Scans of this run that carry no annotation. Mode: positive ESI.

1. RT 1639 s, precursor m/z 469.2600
  433.2776|100
  399.1915|40
  433.9067|5
  413.2392|4
  451.3534|3
  452.3596|1

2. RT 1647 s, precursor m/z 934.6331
  749.3708|100
  693.3232|28
  731.4193|25
  805.3705|23
  787.4804|12
  899.5923|11
  843.5411|8
  861.3818|7
  527.2764|6
  637.2575|4
  639.4335|4
  750.0777|3
  675.4473|3
  583.3575|3
  674.7068|2
  748.0756|2
  806.0094|1
  934.6245|1

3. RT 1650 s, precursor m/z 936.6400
  751.4440|100
  750.4835|65
  676.5354|60
  733.4479|26
  807.5027|26
  695.3676|23
  694.4398|23
  901.7430|20
  806.5740|14
  789.5326|14
  732.4672|11
  749.5060|10
  845.6646|10
  675.5673|9
  282.9749|8
  863.5278|8
  528.2576|6
  654.5701|5
  639.4139|5
  529.3606|4
  693.4029|4
  788.5205|4
  527.2972|4
  862.6232|4
  677.3774|3
  638.3488|3
  641.4495|3
  731.5236|3

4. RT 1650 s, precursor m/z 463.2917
  463.2911|100
  427.3151|40
  363.2035|36
  327.2271|4
  433.2816|4
  445.2806|2
  409.3049|2
  397.3019|1
  381.2123|1

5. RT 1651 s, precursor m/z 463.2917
  427.3163|100
  463.2922|77
  363.1866|76
  445.3016|16
  407.2503|8
  433.2790|8
  196.9618|4
  428.1833|2
  446.2379|2
  327.2160|1
  381.2146|1

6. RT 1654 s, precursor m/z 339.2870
  339.2910|100
  95.0850|36
  121.1003|31
  135.1158|30
  97.1006|29
  109.1004|29
  149.1314|17
  283.1650|16
  161.0949|14
  323.1978|13
  324.2013|13
  107.0847|12
  282.1589|11
  93.0693|11
  111.1159|11
  123.1160|11
  163.1469|8
  265.2503|7
  247.2407|7
  111.0797|6
  125.0953|5
  97.0644|5
  139.1108|5
  100.0387|5
  321.2554|5
  137.1313|4
  151.1471|4
  177.1627|4

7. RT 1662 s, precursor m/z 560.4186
  542.4468|100
  504.3763|77
  543.3774|59
  524.5161|21
  251.1550|15
  522.4323|14
  514.5082|14
  500.4977|14
  525.4733|12
  417.1979|9
  270.2825|9
  486.4469|8
  301.2247|8
  473.2926|7
  518.4758|7
  458.3091|6
  239.1557|6
  551.2943|5
  532.4805|5
  304.3245|5
  501.4453|5
  218.1531|5
  289.1982|5
  523.7553|5
  516.4658|4
  439.2840|4
  503.4324|4
  447.4371|4

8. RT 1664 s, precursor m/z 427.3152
  327.2375|100
  409.3427|26
  371.2635|19
  397.3180|16
  345.2414|8
  381.2809|4
  328.1945|4
  315.2483|3
  410.3046|3
  325.3286|2
  370.2868|2
  408.4160|2
  353.3478|2
  297.2686|1
  343.2169|1
  141.0719|1
  301.0944|1
  369.3954|1

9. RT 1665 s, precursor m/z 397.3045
  327.1939|100
  397.3001|88
  341.1948|38
  379.2448|13
  271.1104|7
  119.0265|7
  285.0938|5
  315.2144|4
  245.1007|2
  351.2523|2
  243.1936|2
  263.1099|2
  369.3571|2
  339.2184|2
  341.8696|1
  267.2629|1
  249.0670|1
  297.2173|1
  361.2442|1
  313.2172|1
  331.3367|1
  323.1922|1
  355.2540|1
  328.1353|1
  229.1353|1
  340.3357|1

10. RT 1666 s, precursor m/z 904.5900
  886.6711|100
  887.8931|60
  858.3459|23
  868.3715|21
  869.7574|19
  747.9639|17
  875.7538|14
  897.6991|13
  860.6632|12
  605.5930|12
  694.3414|12
  763.5953|12
  718.5950|11
  861.6726|11
  877.3258|9
  636.2462|9
  804.1674|8
  705.5817|8
  184.0252|7
  816.5350|7
  322.1930|6
  850.6846|6
  325.2911|6
  659.5269|5
  584.5281|5
  577.6226|5
  815.4299|5
  719.9060|5

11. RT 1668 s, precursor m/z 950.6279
  765.3491|100
  709.2960|76
  653.2639|23
  747.4175|18
  821.4219|17
  803.4642|10
  691.3937|6
  859.5855|5
  597.2043|5
  543.2672|3
  690.7449|3
  766.0508|3
  877.5646|3
  599.4203|2
  527.3497|2
  487.2194|1
  932.7179|1
  933.6438|1
  635.3131|1

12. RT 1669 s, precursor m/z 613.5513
  269.1887|100
  327.2510|66
  557.3156|59
  203.1336|32
  595.4030|31
  287.2130|25
  309.2664|24
  271.2112|16
  613.5476|15
  596.3852|14
  381.3170|13
  253.2186|13
  171.0835|10
  343.3304|10
  291.2507|9
  199.1251|8
  157.1205|8
  201.1160|8
  213.1051|8
  185.1023|7
  187.1049|7
  241.1371|6
  183.1010|6
  345.2657|6
  131.0164|6
  159.0516|6
  449.3995|6
  155.0550|6

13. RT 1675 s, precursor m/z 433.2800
  377.1873|100
  363.2207|61
  397.3243|40
  415.3376|6
  377.8117|4
  376.2228|3
  351.2072|2
  416.2772|2
  321.0034|2
  398.3290|2
  364.2864|2
  311.3808|1
  322.9392|1

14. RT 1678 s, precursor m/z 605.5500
  265.2267|100
  267.2320|41
  321.2647|31
  531.5424|25
  247.2036|22
  549.4319|15
  587.4246|14
  293.2534|14
  266.2326|14
  342.3061|12
  341.2885|11
  249.2070|9
  320.2569|8
  135.0601|8
  151.0981|7
  149.0659|7
  165.0927|7
  319.2615|6
  137.0927|6
  349.3466|6
  163.1128|6
  343.2862|6
  530.5186|5
  264.2136|4
  263.2075|4
  239.1933|4
  268.2125|4
  323.3018|4

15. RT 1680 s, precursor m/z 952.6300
  767.4879|100
  711.4600|69
  766.5175|52
  710.3986|43
  823.4920|22
  749.5419|18
  692.5961|15
  655.4079|15
  654.3290|14
  934.6223|11
  709.4635|11
  748.4951|9
  693.3709|9
  805.5701|8
  765.3561|8
  822.5873|7
  861.6326|7
  653.4025|6
  935.6941|6
  917.8180|5
  691.4873|4
  879.5729|3
  878.6641|2
  598.2947|2
  599.3628|2
  600.4435|2
  804.5947|2
  911.5927|2

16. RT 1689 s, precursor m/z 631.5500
  342.2690|100
  341.2859|65
  343.2746|45
  631.5569|24
  346.2423|13
  345.2310|8
  272.1802|7
  271.2020|7
  613.4454|5
  347.2589|4
  293.2207|4
  557.4935|3
  265.2055|3
  575.4096|3
  290.2061|3
  273.1791|3
  289.1977|3
  268.2083|3
  614.2489|2
  389.2756|2
  267.2205|2
  205.1327|2
  556.4969|2
  396.3529|2
  328.2381|2
  349.2780|2
  175.0764|2
  344.3112|2

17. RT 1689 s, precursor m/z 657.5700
  372.2494|100
  371.2434|62
  342.2487|61
  341.2459|56
  203.0793|33
  204.0809|23
  373.2519|21
  298.1675|18
  267.1879|18
  215.0921|17
  639.5327|17
  201.0669|17
  297.2068|17
  268.2694|16
  582.5186|15
  144.9977|15
  343.2495|15
  316.2257|15
  159.0170|15
  216.0699|14
  202.0816|13
  315.1941|13
  171.0276|12
  564.4532|12
  354.2331|11
  185.0490|11
  187.0221|11
  175.0348|11

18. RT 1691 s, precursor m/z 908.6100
  648.5149|100
  890.5681|76
  879.6319|56
  650.6245|36
  647.5392|21
  283.0197|20
  852.5715|16
  712.5861|14
  872.9335|14
  649.8936|14
  628.5867|13
  626.5646|12
  723.5922|10
  683.5730|9
  891.5862|9
  878.6500|8
  630.5494|8
  652.6190|7
  793.3795|7
  623.5722|7
  540.5394|7
  869.3328|7
  872.0365|7
  627.4804|7
  836.5581|7
  864.7600|7
  280.9409|6
  654.3305|6

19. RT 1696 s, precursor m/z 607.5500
  266.2215|100
  265.2019|89
  267.2087|63
  589.4695|54
  268.2201|37
  551.3541|35
  322.2607|29
  532.5494|26
  321.2407|22
  248.2177|19
  247.1884|19
  533.5261|15
  184.0232|10
  249.2126|10
  323.2737|9
  269.3000|9
  135.0539|9
  137.1482|8
  151.0609|8
  165.1039|8
  149.0409|7
  250.2215|7
  163.0921|6
  550.5350|6
  279.2477|5
  324.2755|5
  298.2988|5

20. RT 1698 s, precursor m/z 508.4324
  270.2540|100
  491.4466|51
  490.4581|15
  489.4829|4
  434.2889|3
  472.3896|2
  254.2146|2
  271.2967|2
  437.3136|2
  452.3016|1
  286.2775|1
  288.2567|1
  433.3044|1
  462.3332|1

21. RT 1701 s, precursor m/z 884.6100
  866.6176|100
  625.5764|21
  283.0929|19
  867.5608|16
  624.5558|16
  184.0600|11
  849.5561|9
  605.6534|9
  699.6685|9
  848.6433|9
  510.3348|9
  671.4727|8
  769.5916|8
  508.4886|7
  856.7040|7
  685.5012|6
  627.7665|6
  878.1110|6
  855.7540|6
  824.6409|5
  628.5128|5
  524.5077|5
  603.5693|5
  797.5690|5
  838.6721|5
  852.5432|4
  623.6270|4
  616.4182|4

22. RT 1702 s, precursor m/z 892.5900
  763.3752|100
  707.3461|78
  819.5306|48
  745.4340|45
  557.2156|32
  801.5663|25
  501.1825|24
  689.3721|23
  651.2628|21
  857.5790|15
  874.5876|10
  633.2117|10
  539.3240|10
  875.5322|9
  483.2776|9
  818.9159|5
  863.6194|4
  595.2891|4
  892.5902|4
  323.1910|4
  761.8586|3
  856.8829|2
  705.9968|2
  267.1213|2
  820.8296|2
  577.2488|1
  612.4075|1
  794.5742|1

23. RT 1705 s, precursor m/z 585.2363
  568.1523|100
  211.1374|23
  339.9860|13
  529.3943|3
  566.6979|3
  298.3096|2
  297.2195|1

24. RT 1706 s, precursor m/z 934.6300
  749.3361|100
  693.3364|26
  805.3729|25
  731.4126|23
  674.5979|19
  787.5547|14
  843.6622|12
  916.6681|11
  899.6824|11
  861.3950|9
  637.3405|5
  673.6644|5
  639.3821|5
  527.3438|4
  583.3674|4
  750.0464|4
  283.0083|3
  692.6486|3
  878.6759|2
  286.9711|2
  917.6071|2
  925.5946|2
  874.6896|2
  675.3505|2
  890.5656|1
  676.5087|1
  652.6152|1
  806.8656|1

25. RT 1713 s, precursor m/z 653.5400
  341.2939|100
  369.2628|64
  597.3542|35
  635.3589|30
  367.3088|30
  267.1907|25
  342.2762|23
  185.1021|20
  213.1021|17
  159.0690|17
  201.1079|17
  199.1168|17
  171.0566|16
  295.2139|16
  145.0695|15
  157.0414|15
  636.5345|14
  313.2119|14
  183.0783|12
  187.1223|12
  579.5022|12
  351.2057|11
  169.0721|11
  173.0887|10
  211.1161|10
  225.1127|9
  161.0489|9
  143.0264|9

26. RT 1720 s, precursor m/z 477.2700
  421.2271|100
  459.3008|38
  420.3108|22
  460.3297|16
  341.2943|8
  462.3587|6
  365.2409|6
  279.0796|5
  449.4203|5
  210.9837|5
  419.3774|5
  442.3732|4
  441.4077|4
  431.2867|4
  233.1973|4
  417.3004|3
  204.0418|3
  364.1706|3
  322.3237|2
  349.2871|2
  323.3459|2
  407.3248|2
  177.0446|2
  356.2314|2
  433.1496|2
  435.3044|2
  468.2844|2
  393.2887|2

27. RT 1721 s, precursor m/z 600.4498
  313.2390|100
  314.2340|74
  544.3835|69
  582.3101|35
  583.3633|28
  543.4215|11
  270.2386|9
  269.2173|6
  263.1705|6
  488.4180|5
  499.3951|4
  565.4777|4
  387.3327|4
  203.2016|4
  298.2972|4
  540.5021|3
  311.2931|3
  251.1828|3
  316.3180|3
  204.1445|3
  343.2408|3
  453.4538|3
  367.2838|3
  344.2881|2
  564.5140|2
  315.1835|2
  340.3490|2
  341.2248|2

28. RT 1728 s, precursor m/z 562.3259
  516.3290|100
  506.3142|78
  328.1623|74
  252.1072|66
  544.4268|54
  206.1029|35
  311.1347|33
  254.9928|29
  503.4076|16
  224.1049|15
  545.3895|12
  329.1203|12
  208.1089|12
  234.1122|10
  191.1112|10
  219.0958|9
  310.1458|9
  270.3066|8
  488.2862|7
  505.5992|7
  422.2955|7
  199.0752|6
  527.5768|6
  526.4669|6
  273.1111|5
  177.0632|5
  309.2589|4
  178.0876|4

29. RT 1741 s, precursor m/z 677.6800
  339.2984|100
  340.2685|62
  338.2942|54
  184.0017|11
  621.3833|10
  660.4190|8
  659.4660|6
  617.4251|5
  321.2627|5
  322.3441|5
  622.3848|3
  603.3724|3
  303.3144|2
  323.2790|2
  304.3080|2
  661.4232|2
  594.1745|2
  566.3226|2
  552.2556|2
  580.3163|2
  538.2711|1
  524.2620|1
  185.0748|1
  547.3630|1
  510.2225|1

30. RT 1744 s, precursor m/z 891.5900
  631.6390|100
  873.6697|95
  706.6735|90
  845.6033|28
  874.6253|25
  831.6247|23
  862.4651|23
  607.1970|22
  705.7380|19
  856.5490|17
  539.4367|13
  505.2878|12
  671.4150|12
  855.5330|11
  629.7000|11
  630.5610|10
  692.5190|10
  872.7178|9
  649.9094|9
  611.5118|9
  506.2877|8
  762.4617|7
  283.1545|7
  621.6931|7
  835.6350|6
  615.5616|6
  817.8929|6
  507.3549|6

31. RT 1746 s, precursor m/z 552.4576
  552.4621|100
  534.4716|35
  298.2739|13
  281.1525|2
  535.4433|2
  195.0807|1
  342.2533|1
  496.3181|1

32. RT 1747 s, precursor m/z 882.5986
  864.6384|100
  622.4858|73
  795.6273|34
  865.6444|23
  283.0370|23
  683.6646|21
  822.6317|19
  621.5723|18
  544.4221|15
  847.7601|15
  572.4901|15
  607.5457|13
  826.5330|11
  184.0916|11
  873.8757|11
  777.1252|11
  627.6082|10
  673.4857|9
  270.2776|9
  824.6805|9
  551.4207|8
  653.5566|8
  699.4695|8
  361.1252|8
  654.5500|7
  784.5983|7
  623.7185|7
  795.0026|7

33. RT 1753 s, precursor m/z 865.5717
  680.6221|100
  847.5971|60
  654.5970|36
  848.4409|20
  605.6611|15
  666.6523|15
  830.5082|9
  819.6570|9
  679.6040|9
  805.7300|7
  829.5037|6
  778.5707|5
  764.6207|5
  505.1201|5
  463.0878|5
  821.4877|4
  491.2087|4
  665.6296|4
  481.2961|4
  795.2801|3
  653.6971|3
  606.5660|3
  652.5858|3
  849.1342|3
  693.5948|3
  272.2713|3
  273.2950|3
  571.3630|3

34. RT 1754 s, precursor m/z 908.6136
  648.6064|100
  890.5203|73
  650.6463|36
  891.6482|26
  873.4979|26
  647.5320|22
  283.1494|21
  283.9312|15
  652.4581|15
  761.4883|15
  723.1466|12
  872.6646|12
  897.1658|12
  852.4841|11
  849.6868|11
  287.0430|10
  833.3132|10
  817.5582|9
  570.5281|9
  327.2235|9
  848.3568|8
  628.6873|8
  255.1692|7
  810.7969|7
  821.5978|7
  866.8702|7
  870.7819|7
  649.4624|7

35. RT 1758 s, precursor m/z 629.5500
  341.2821|100
  342.2611|30
  629.5552|21
  345.2490|17
  343.2601|12
  271.1978|8
  289.1992|5
  267.2216|4
  611.4019|3
  203.1068|3
  327.2510|2
  555.4997|2
  573.5549|2
  163.0725|2
  395.2739|2
  205.1324|2
  189.1863|2
  270.1771|2
  173.0600|2
  175.0896|2
  145.0327|2
  201.1063|2
  187.1074|1
  269.1811|1
  161.0531|1
  612.3674|1
  215.1801|1
  159.0466|1

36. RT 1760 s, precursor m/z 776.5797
  591.5638|100
  758.5993|78
  184.0267|54
  577.5516|44
  185.0455|1
  759.7313|1
  512.4033|1
  496.3715|1

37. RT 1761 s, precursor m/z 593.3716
  537.3342|100
  575.4474|79
  547.4525|35
  585.0580|34
  576.2726|23
  298.3594|19
  459.0894|13
  557.5378|13
  362.4015|12
  519.4908|12
  536.5911|11
  481.2378|11
  299.3033|10
  574.5104|9
  265.2912|9
  267.3027|8
  266.2052|7
  321.2580|7
  533.6041|7
  253.2057|7
  518.7825|6
  439.3843|5
  563.1014|5
  523.3871|4
  252.2322|4
  270.2546|4
  445.2806|4
  184.1326|4

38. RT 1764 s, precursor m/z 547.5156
  210.1455|100
  530.4871|81
  227.1296|32
  529.5527|4
  512.5067|4
  547.5208|4
  531.1678|3
  209.2625|2
  505.3337|2
  513.4670|2
  227.7378|1

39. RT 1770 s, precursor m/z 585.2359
  568.0964|100
  211.1353|24
  529.3276|17
  339.9699|15
  566.5091|6
  297.1404|3
  298.2999|3
  568.7347|3
  270.2245|2
  528.3720|2
  269.2295|1
  325.2853|1
  374.3077|1
  299.2952|1
  473.3060|1

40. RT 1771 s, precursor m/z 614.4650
  597.4431|100
  596.3513|73
  327.2961|34
  481.2695|30
  558.4224|29
  328.3031|28
  579.3820|21
  275.1088|16
  338.3156|14
  513.3973|13
  269.2552|12
  270.2349|11
  578.4791|11
  606.0404|9
  540.4079|8
  527.4548|7
  584.4875|6
  309.3659|5
  502.3289|5
  557.4357|5
  551.4496|5
  493.4524|5
  572.4829|4
  288.2336|4
  359.1315|4
  569.4832|4
  281.3481|4
  501.4251|4

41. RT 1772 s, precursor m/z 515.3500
  458.3112|100
  459.2318|93
  457.3621|13
  459.8599|5

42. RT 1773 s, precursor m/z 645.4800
  627.4965|100
  132.0271|64
  589.4463|36
  628.5136|34
  341.2437|31
  183.9666|21
  133.0336|18
  626.5175|16
  609.5215|16
  360.3380|16
  475.3304|15
  287.2431|14
  503.3345|13
  377.1436|13
  233.1387|12
  610.3699|11
  359.3174|10
  637.1515|10
  342.3167|10
  590.4052|10
  586.3882|8
  571.4982|8
  611.2125|8
  286.2747|8
  539.4352|7
  636.3458|7
  585.4701|6
  356.2886|6

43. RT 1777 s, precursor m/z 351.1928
  295.1161|100
  351.1907|78
  281.1268|73
  333.2127|38
  225.0567|19
  239.0366|8
  335.1918|8
  293.1650|5
  121.0344|5
  323.2833|4
  315.2200|3
  267.1901|3
  277.2122|3
  307.2299|3
  334.2564|2
  243.1432|2
  305.3517|2
  309.2227|2
  294.3135|2
  251.2056|2
  187.1394|1
  165.1038|1
  253.2456|1
  211.0547|1
  296.1942|1
  149.0820|1
  241.1951|1
  227.1643|1

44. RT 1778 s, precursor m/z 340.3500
  322.3011|100
  304.2904|55
  323.2847|47
  305.2983|25
  284.1888|6
  269.2459|5
  255.2291|4
  283.2452|4
  321.3452|4
  241.2185|4
  213.1958|3
  227.1997|3
  303.2972|3
  199.1566|3
  265.2076|2
  164.1116|2
  97.0844|2
  185.1515|2
  323.8887|2
  178.1145|2
  95.0835|2
  266.2046|2
  150.0824|2
  248.2103|2
  135.0643|2
  177.1377|2
  109.0733|2
  111.0785|2

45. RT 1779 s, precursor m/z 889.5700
  629.5769|100
  283.0134|29
  871.5782|29
  505.2764|18
  627.5214|17
  628.5415|17
  607.6518|10
  284.0367|6
  872.5181|6
  605.3400|5
  853.7695|4
  345.2580|4
  284.9929|4
  341.3286|4
  647.7150|4
  565.4823|3
  854.7026|3
  859.5977|2
  843.6558|2
  704.5848|2
  630.7075|2
  881.1559|2
  623.5192|2
  844.6647|2
  802.7128|2
  606.6780|2
  583.4429|2
  829.7059|2

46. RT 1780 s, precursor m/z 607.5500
  266.2149|100
  265.2188|91
  551.3738|72
  267.2170|59
  589.4805|43
  268.2035|40
  298.2664|38
  322.2709|28
  532.5432|23
  247.2062|22
  248.1774|21
  321.2401|20
  342.2913|19
  533.5873|19
  590.5358|15
  550.7150|14
  323.2527|13
  269.2164|11
  249.1799|11
  341.2560|10
  343.2741|9
  250.1899|9
  135.0391|8
  149.0597|7
  151.0847|7
  137.0599|7
  279.2834|7
  495.2677|6

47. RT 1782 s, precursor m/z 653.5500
  597.2909|100
  341.2636|46
  369.2539|29
  635.4570|23
  598.2706|20
  367.2834|15
  342.2526|12
  636.3824|12
  267.1684|12
  185.0559|10
  541.2827|9
  213.0697|9
  159.0254|8
  199.1563|8
  171.0201|8
  313.2518|8
  295.1464|7
  173.0422|7
  201.1005|7
  579.5508|6
  157.0187|6
  169.0358|6
  145.0035|6
  183.0398|6
  211.0521|5
  351.2221|5
  143.0158|5
  370.2014|5

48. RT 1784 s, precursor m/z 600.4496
  313.2530|100
  314.2589|59
  582.4442|27
  583.4422|18
  544.3630|15
  513.3566|11
  269.2032|9
  270.2549|8
  203.1100|4
  271.2716|4
  344.3666|3
  341.1965|3
  316.2529|3
  367.3257|3
  263.2408|3
  581.5570|3
  343.2762|3
  543.3788|3
  565.4833|3
  554.6125|2
  564.4828|2
  572.4385|2
  204.1866|2
  387.3049|2
  360.1922|2
  342.1674|2
  311.3271|2
  325.2788|2

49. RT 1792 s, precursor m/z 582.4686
  582.4711|100
  372.2747|37
  298.2515|25
  373.2791|24
  564.4438|23
  316.2710|21
  526.2686|3
  565.3967|2
  456.3758|2
  354.2620|2
  342.2473|1
  311.1753|1
  299.2712|1
  270.2905|1
  295.1392|1
  317.2086|1
  176.0037|1
  538.5328|1

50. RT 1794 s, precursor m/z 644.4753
  627.4122|100
  132.0426|98
  626.5178|89
  359.2603|68
  341.2630|52
  355.2754|48
  285.2067|35
  267.2227|24
  356.3318|21
  609.4816|19
  625.6720|18
  342.2973|18
  598.5693|16
  608.3036|15
  588.4737|14
  360.3495|13
  585.4491|12
  191.1834|11
  569.5438|10
  286.2067|10
  614.5269|10
  203.0815|9
  587.4623|9
  623.5085|9
  635.6282|9
  557.4884|8
  303.2928|8
  570.5251|7

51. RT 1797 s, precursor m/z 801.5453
  219.1067|100
  784.5025|30
  783.7186|13
  728.3433|9
  183.9837|9
  203.0815|6
  782.5927|5
  560.1712|4
  616.2852|4
  620.4443|4
  580.3819|3
  621.4531|2
  581.3987|2
  504.0844|2
  672.3871|1
  765.5633|1
  606.4633|1

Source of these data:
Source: Homo sapiens
MS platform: LTQ Orbitrap Velos
Preparation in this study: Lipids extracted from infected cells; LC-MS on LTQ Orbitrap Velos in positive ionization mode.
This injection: strain: 2B4; time: 12 h post-infection; dose: MOI 5; material: cells; treatment: icSARS-CoV infection; method: lipidomics, positive ionization, LTQ Orbitrap Velos
Study: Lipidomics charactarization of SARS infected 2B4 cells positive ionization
